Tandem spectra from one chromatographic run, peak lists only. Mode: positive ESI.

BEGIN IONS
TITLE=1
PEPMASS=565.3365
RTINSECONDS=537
125.0015 3
128.1094 5
165.0976 4
172.9870 3
173.0769 3
184.0737 11
227.0904 4
279.0712 3
337.1441 3
337.2203 3
365.1897 3
387.9543 3
436.2367 5
450.9034 4
465.1698 3
465.2793 4
469.2296 4
478.3347 5
503.2692 3
519.3225 3
526.2579 3
533.3903 4
539.8357 3
548.3740 4
550.4214 5
562.3436 20
562.3898 5
565.3358 100
END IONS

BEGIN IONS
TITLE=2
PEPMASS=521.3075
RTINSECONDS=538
86.0967 4
104.1068 29
124.9987 9
166.0652 3
184.0736 100
185.0772 4
258.1080 5
341.3023 4
506.3592 5
519.3295 3
521.3096 48
END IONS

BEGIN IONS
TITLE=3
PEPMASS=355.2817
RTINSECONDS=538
77.0046 3
82.0677 3
95.0163 3
98.0505 3
115.0823 4
169.0705 3
170.0542 3
184.0744 14
185.0797 3
187.1066 4
189.0411 3
193.0906 3
200.1336 6
201.1600 3
207.1403 4
210.8642 3
226.0489 4
233.1497 3
257.1377 3
264.2623 5
282.1261 3
291.2301 3
293.2039 3
311.7126 3
318.2809 3
331.3025 3
335.2429 3
355.2819 100
END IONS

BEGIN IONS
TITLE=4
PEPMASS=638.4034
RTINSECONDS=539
124.9986 8
147.1098 2
184.0737 100
185.0793 7
267.0291 2
347.2258 2
397.2270 2
397.7580 2
457.2583 3
491.2804 2
504.3381 2
517.2744 3
578.2939 2
635.2923 3
635.3296 2
635.4014 3
636.2834 4
636.4255 13
638.4016 29
END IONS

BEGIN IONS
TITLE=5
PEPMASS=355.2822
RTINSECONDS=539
81.0705 5
109.1018 3
117.0697 2
123.0443 2
124.9642 2
127.0909 3
129.0674 3
131.0818 3
147.0807 2
155.1122 4
182.1226 4
185.0635 3
196.9870 2
203.0207 3
203.1782 3
212.1202 4
225.1956 3
226.1082 2
241.1982 2
259.0597 3
261.2217 2
269.2357 4
295.2198 4
299.1227 2
307.1422 3
319.2596 2
331.3056 3
355.2817 100
END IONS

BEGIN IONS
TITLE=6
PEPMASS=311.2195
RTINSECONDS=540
83.0867 4
86.0974 6
95.0144 4
110.9508 4
112.9904 4
113.0625 4
137.0603 4
137.1340 4
139.0066 4
147.1165 5
154.0529 5
162.9507 4
184.0709 8
184.1410 5
203.8632 4
203.8927 3
218.8679 3
218.9468 3
231.0417 3
253.1489 3
258.0075 4
262.2486 4
271.1820 4
289.1300 5
309.1316 10
309.2257 4
309.3266 3
311.2196 100
END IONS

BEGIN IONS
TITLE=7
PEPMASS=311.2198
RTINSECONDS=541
83.0876 5
95.0849 4
97.0454 4
104.1000 3
109.1021 4
116.9504 6
119.0856 4
121.0589 5
124.9973 3
125.0566 5
141.1291 5
150.1056 4
156.9780 3
159.1218 3
177.1603 4
188.0755 4
196.1033 5
203.0970 3
221.1553 5
223.0926 3
263.2644 4
271.1556 3
291.1272 4
293.2463 3
298.6773 3
307.6870 4
309.2467 8
311.2198 100
END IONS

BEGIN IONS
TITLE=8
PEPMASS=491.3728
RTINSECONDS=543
121.1041 16
125.0000 24
135.0792 23
153.0922 17
157.0983 25
163.1469 21
184.0736 84
185.0806 22
185.1310 17
249.1854 20
252.1190 20
308.2973 16
311.2216 17
341.2433 16
343.2619 21
359.2510 16
363.2597 26
377.2695 44
437.3398 36
455.3478 50
456.3654 16
473.3638 100
474.3669 39
484.8134 18
488.3142 31
488.3537 46
489.3188 25
489.3625 48
END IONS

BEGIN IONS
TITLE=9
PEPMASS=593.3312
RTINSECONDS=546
79.0521 8
104.1055 9
105.1103 6
109.0693 4
117.0897 6
118.0916 4
118.9945 4
125.0006 8
169.0669 4
173.1579 5
184.0719 10
239.2147 4
299.0916 4
344.1891 4
355.2749 5
419.3624 4
499.5633 4
506.3594 6
507.4858 4
520.1702 4
532.3112 5
559.3869 5
571.3856 4
575.3550 4
589.4576 5
590.2941 6
591.3867 5
593.3289 100
END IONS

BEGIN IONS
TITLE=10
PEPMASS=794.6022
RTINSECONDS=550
86.0954 3
125.0000 8
129.0445 2
131.0869 4
184.0377 3
184.0732 100
185.0762 4
186.0769 2
243.1357 8
303.1546 3
304.1622 3
521.3236 2
543.2441 2
790.5479 2
792.4025 3
794.6024 30
END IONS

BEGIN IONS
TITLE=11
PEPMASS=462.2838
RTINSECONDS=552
97.1021 7
99.0422 4
99.0784 3
133.0899 4
137.0960 3
143.1044 4
147.0780 3
157.0950 3
162.1264 5
184.0705 11
185.1298 3
208.1321 17
210.1143 3
239.1492 3
247.0084 3
250.1764 3
288.1389 3
290.1300 4
301.2213 3
301.9760 3
305.2457 3
337.2077 4
350.1560 5
371.3250 3
401.3450 4
402.2595 7
447.3445 5
462.2855 100
END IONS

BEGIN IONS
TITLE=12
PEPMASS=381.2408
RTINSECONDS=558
101.0654 4
107.0843 5
109.1030 3
145.0981 7
146.0991 4
149.0963 3
149.1316 4
150.0365 3
161.0979 3
169.1327 3
184.0720 14
198.9753 4
203.1442 5
211.0967 3
225.0605 3
231.2011 3
259.2077 7
262.2579 6
291.1080 3
304.2230 3
309.0940 4
313.2106 3
315.2568 3
316.2634 3
324.8944 4
345.2856 3
361.3613 3
381.2413 100
END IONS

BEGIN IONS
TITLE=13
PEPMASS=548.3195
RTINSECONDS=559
109.1019 7
114.9702 7
162.0988 9
185.0816 7
188.1480 10
207.1454 17
226.1532 11
234.1504 24
235.1445 14
247.0814 7
293.2513 7
302.1415 13
331.2297 7
343.2011 12
361.2005 8
362.2487 8
376.1553 11
428.2826 9
435.3680 7
442.7556 10
478.3210 9
488.2896 17
491.2903 7
493.2709 10
529.0178 9
537.0414 8
546.3511 19
548.3223 100
END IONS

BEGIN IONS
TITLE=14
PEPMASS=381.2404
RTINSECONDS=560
85.0620 10
91.0537 5
95.0829 4
109.1018 5
123.0455 5
131.0881 4
135.0807 5
149.0985 4
149.1364 4
161.1300 5
182.1006 4
199.1477 5
219.2046 6
231.2088 8
236.2229 5
259.1173 5
269.1935 4
269.2524 4
297.2546 4
312.7675 6
320.1934 5
325.2560 5
343.2643 9
345.3831 4
361.2758 8
378.6594 4
379.2792 7
381.2436 100
END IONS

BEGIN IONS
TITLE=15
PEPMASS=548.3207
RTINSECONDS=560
104.1064 7
105.0716 6
123.0412 16
151.0700 6
169.1256 6
176.1444 9
176.9895 5
184.0745 12
207.1449 7
216.1358 10
227.1304 6
234.1544 14
242.1525 5
264.1609 5
312.1854 6
316.1505 16
362.7700 5
393.2599 5
397.7648 5
418.7560 6
424.8075 6
428.2819 6
464.2490 8
478.3291 8
479.3336 6
488.3011 13
546.3800 7
548.3228 100
END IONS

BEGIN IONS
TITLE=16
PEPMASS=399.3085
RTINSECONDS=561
86.0968 5
125.0054 3
184.0749 8
193.1946 3
194.0031 3
195.0606 5
203.0620 3
240.0968 3
271.1164 3
285.1029 7
300.6835 4
311.2939 5
317.1774 4
320.1978 4
329.2000 3
333.1853 3
335.1837 3
337.2002 4
341.2673 3
368.3441 4
377.9933 3
380.2682 5
380.7554 3
381.2684 3
389.2495 3
397.2364 32
397.7624 3
399.3092 100
END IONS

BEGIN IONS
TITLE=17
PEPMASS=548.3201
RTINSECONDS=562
97.0986 13
104.1073 7
135.9680 7
162.9452 7
181.0980 8
184.0743 18
187.0946 8
189.1297 11
190.1570 10
216.1330 10
221.1298 7
231.2177 7
234.1502 50
252.1631 10
316.1541 16
323.2366 7
324.0969 8
362.2601 7
376.1845 7
395.2718 9
428.2778 7
488.3018 11
490.3105 8
506.3317 7
536.9969 7
545.3483 8
546.3625 15
548.3207 100
END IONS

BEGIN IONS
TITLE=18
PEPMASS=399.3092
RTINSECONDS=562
86.0963 2
127.0328 2
135.1189 4
159.1210 3
163.0167 2
174.9909 2
175.1064 2
184.0737 7
201.1320 2
205.0074 2
211.0619 2
225.0666 2
236.1355 2
251.0871 2
256.2072 2
281.1774 2
285.1110 6
286.0933 2
335.1858 5
336.1968 3
337.2006 2
342.2043 2
362.3386 2
363.3145 2
397.1216 2
397.2363 43
397.2843 3
399.3084 100
END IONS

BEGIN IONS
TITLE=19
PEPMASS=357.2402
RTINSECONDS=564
99.0784 3
112.1203 3
117.0729 3
119.0861 3
131.0738 3
145.0489 3
145.1023 3
149.0574 3
149.1318 8
161.1211 4
163.1501 3
165.1632 5
172.1201 3
175.1517 3
179.0701 3
183.1062 3
184.0744 7
195.1207 3
245.2283 8
257.8303 4
263.2380 11
303.0673 3
313.7317 4
319.2513 3
355.2487 11
355.2820 100
355.3611 5
357.2436 72
END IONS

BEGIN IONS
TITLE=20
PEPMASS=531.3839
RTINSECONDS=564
89.0591 4
95.0860 5
117.0689 3
143.0830 3
148.9361 3
163.1441 3
181.0655 3
184.0743 7
208.1033 3
231.2080 3
235.1768 4
240.0979 3
255.2021 3
262.2473 3
263.1228 3
277.2119 3
307.1952 3
310.2173 4
335.0836 3
338.2074 3
339.3129 4
359.1284 3
389.3557 3
429.7753 3
434.7499 4
513.3776 3
529.3425 5
531.3870 100
END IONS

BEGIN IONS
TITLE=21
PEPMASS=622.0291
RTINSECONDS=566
86.0965 2
135.1162 2
182.9704 2
184.0754 11
186.9635 3
225.9300 2
229.9188 5
247.9323 4
267.9409 6
285.9500 5
287.9499 3
289.9445 2
290.9242 3
291.9387 2
309.9553 2
331.9561 3
413.9839 2
415.9649 3
455.9873 4
457.9886 3
477.9930 2
478.3188 2
478.9861 2
540.0056 6
558.0087 3
619.4371 4
620.4438 3
622.0300 100
END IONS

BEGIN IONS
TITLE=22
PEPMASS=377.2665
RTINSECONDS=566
81.0692 5
83.0886 3
89.0607 10
91.0549 3
128.0620 7
131.0892 3
133.0841 12
145.1050 3
157.0889 3
171.1211 7
172.1204 3
179.1833 3
183.1128 3
184.0732 5
195.1242 13
196.1291 4
205.1553 3
214.1743 3
221.1552 3
287.2437 3
302.2301 3
312.3053 4
326.2545 3
332.1471 3
343.3972 4
348.6959 3
375.2727 3
377.2682 100
END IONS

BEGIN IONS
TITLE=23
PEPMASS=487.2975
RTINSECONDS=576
119.0874 4
147.1185 3
151.1083 3
165.0684 6
181.1566 3
183.0810 3
184.0704 3
205.1238 3
263.0463 61
263.2444 5
264.0530 11
281.2441 6
299.2572 6
300.2624 4
319.1099 58
320.1102 10
375.1720 100
376.1796 24
377.1782 5
431.2354 94
431.3490 4
432.2398 31
433.2334 3
449.2540 4
471.3437 4
485.1127 5
485.3214 9
487.3035 60
END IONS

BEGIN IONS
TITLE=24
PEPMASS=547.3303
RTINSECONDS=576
104.1103 2
184.0740 2
263.0480 30
264.0465 6
319.1091 37
320.1107 7
375.1727 68
376.1756 18
377.1809 2
431.2344 41
432.2398 11
487.2099 3
487.2997 100
488.3008 30
489.3021 5
509.2794 12
545.3851 2
END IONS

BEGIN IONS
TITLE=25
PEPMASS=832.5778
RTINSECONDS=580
86.0966 5
124.9996 4
146.9818 4
184.0730 100
185.0771 5
649.5148 3
812.5455 2
828.5384 2
829.5447 3
830.5563 13
832.5844 15
END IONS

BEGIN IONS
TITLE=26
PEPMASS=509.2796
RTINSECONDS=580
86.0976 2
98.9885 3
115.0544 2
121.1047 3
124.9989 4
129.0603 3
161.1369 5
184.0734 7
186.1062 3
229.0477 3
235.1221 2
254.0842 3
311.2893 5
355.2849 3
368.3527 4
371.4167 3
383.2749 2
412.7732 2
453.2140 11
454.2178 4
455.3488 3
471.2483 3
478.3280 4
493.3872 3
506.3201 6
506.3742 6
507.3690 11
509.2806 100
END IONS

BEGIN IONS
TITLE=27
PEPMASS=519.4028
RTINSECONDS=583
95.0867 17
97.1021 11
109.0999 29
144.0927 10
157.1001 9
161.0948 11
184.0755 52
225.1585 10
236.1777 9
243.1703 11
243.2119 11
275.2480 14
277.2165 23
331.2731 13
360.3038 9
371.2924 35
372.2979 12
393.3007 16
405.3053 26
407.3155 20
465.3729 19
466.3744 18
483.3853 37
484.3825 22
485.3578 17
501.3946 100
502.3936 40
503.3988 14
END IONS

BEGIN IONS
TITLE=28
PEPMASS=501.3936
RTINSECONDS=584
81.0683 7
86.0982 6
87.0448 10
93.0686 7
95.0874 8
121.0992 6
131.0850 10
135.1209 7
147.0810 7
169.0994 7
173.1310 6
184.0741 8
185.1304 12
263.0444 6
263.1923 8
319.1064 7
371.2977 5
375.1788 14
389.2722 6
393.2715 5
405.3015 6
407.3160 9
465.3647 9
466.3677 6
483.3734 9
487.3036 6
499.3782 8
501.3972 100
END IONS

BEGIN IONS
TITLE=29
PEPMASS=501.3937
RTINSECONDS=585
131.0753 16
135.1206 18
149.0542 17
165.0592 16
171.1178 19
171.1362 17
179.1462 16
184.0721 58
214.1810 19
231.2288 16
255.0937 20
263.0491 47
273.2538 15
307.2092 15
319.1164 24
320.1134 15
363.2621 15
365.2743 16
371.2580 24
372.2521 16
375.1746 100
431.2298 24
459.3750 18
465.3770 17
480.3295 15
487.2964 66
488.3059 50
501.3905 99
END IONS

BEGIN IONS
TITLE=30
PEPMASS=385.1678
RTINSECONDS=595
109.1042 25
123.0801 21
125.9727 22
140.9840 63
142.9998 38
154.9799 27
154.9977 28
184.0756 60
185.0122 33
186.9871 32
189.0033 45
191.0014 100
197.0096 25
204.9787 28
207.0350 39
211.0277 51
215.0240 24
215.1465 21
229.0358 31
235.0307 27
237.0391 30
241.0611 21
247.0529 28
275.0580 36
315.0992 23
329.2445 27
383.2574 30
385.1714 34
END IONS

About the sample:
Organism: Homo sapiens
Mass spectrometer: maXis 4G
Preparation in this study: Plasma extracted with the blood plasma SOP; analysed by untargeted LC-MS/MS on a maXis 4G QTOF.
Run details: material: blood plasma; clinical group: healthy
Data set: Nobel twin study blood plasma
Keywords: blood, serum, twins, NAFLD, Cirrhosis
MassIVE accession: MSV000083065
